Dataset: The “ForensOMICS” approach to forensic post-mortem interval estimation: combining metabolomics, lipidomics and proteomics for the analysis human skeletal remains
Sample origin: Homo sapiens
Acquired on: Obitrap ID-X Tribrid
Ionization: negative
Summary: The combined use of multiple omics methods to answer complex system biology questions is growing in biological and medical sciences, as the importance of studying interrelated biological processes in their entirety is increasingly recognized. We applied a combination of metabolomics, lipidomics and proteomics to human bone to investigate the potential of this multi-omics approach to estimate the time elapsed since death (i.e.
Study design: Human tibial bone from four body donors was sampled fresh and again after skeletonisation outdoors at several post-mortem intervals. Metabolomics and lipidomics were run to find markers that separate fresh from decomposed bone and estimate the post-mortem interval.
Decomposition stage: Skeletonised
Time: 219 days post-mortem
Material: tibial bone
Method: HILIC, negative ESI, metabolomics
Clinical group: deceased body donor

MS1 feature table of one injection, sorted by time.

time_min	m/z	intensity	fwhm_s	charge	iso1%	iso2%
5.56	1103.681	2.8e4	9	-	-	-
5.57	931.579	1.4e5	7	1	65	23
5.57	856.613	3.4e4	6	1	73	-
5.57	679.386	3.3e4	6	-	-	-
5.57	803.649	3.1e4	4	-	-	-
5.58	886.594	5.1e4	8	1	42	-
5.58	646.376	2.8e4	5	-	-	-
5.59	834.593	8.4e4	7	-	-	-
5.59	532.399	5.2e4	5	1	38	-
5.60	1095.681	1.1e5	7	1	83	48
5.60	1093.668	3.6e4	16	-	-	-
5.60	532.377	2.8e4	6	-	-	-
5.61	1105.711	4.5e4	7	1	75	-
5.62	691.489	2.8e4	5	-	-	-
5.63	1077.660	9.7e4	6	1	82	33
5.64	543.436	3.3e4	5	-	-	-
5.65	636.443	7.4e4	6	1	42	-
5.65	431.351	3.9e4	8	1	43	-
5.65	516.417	3.2e4	5	-	-	-
5.65	1067.633	3.0e4	5	1	71	-
5.66	835.530	8.9e4	7	-	-	-
5.66	607.419	6.9e4	6	1	51	-
5.66	493.460	4.1e4	7	-	-	-
5.66	607.467	3.0e4	7	-	-	-
5.67	682.433	1.4e5	6	-	-	-
5.67	522.450	6.4e4	5	1	37	-
5.67	526.445	6.3e4	6	1	36	-
5.67	796.433	3.5e4	5	-	-	-
5.68	846.682	7.3e4	6	1	45	-
5.68	728.445	5.8e4	6	1	46	-
5.68	560.502	5.5e4	24	1	32	-
5.68	700.489	4.4e4	6	1	50	-
5.68	648.458	3.7e4	6	1	63	-
5.69	579.457	9.5e4	6	-	-	-
5.69	542.476	5.1e4	7	-	-	-
5.69	606.475	4.9e4	6	-	-	-
5.69	703.461	4.6e4	5	-	-	-
5.69	556.456	4.1e4	6	-	-	-
5.69	1166.716	2.9e4	5	-	-	-
5.71	754.461	5.0e4	5	1	49	-
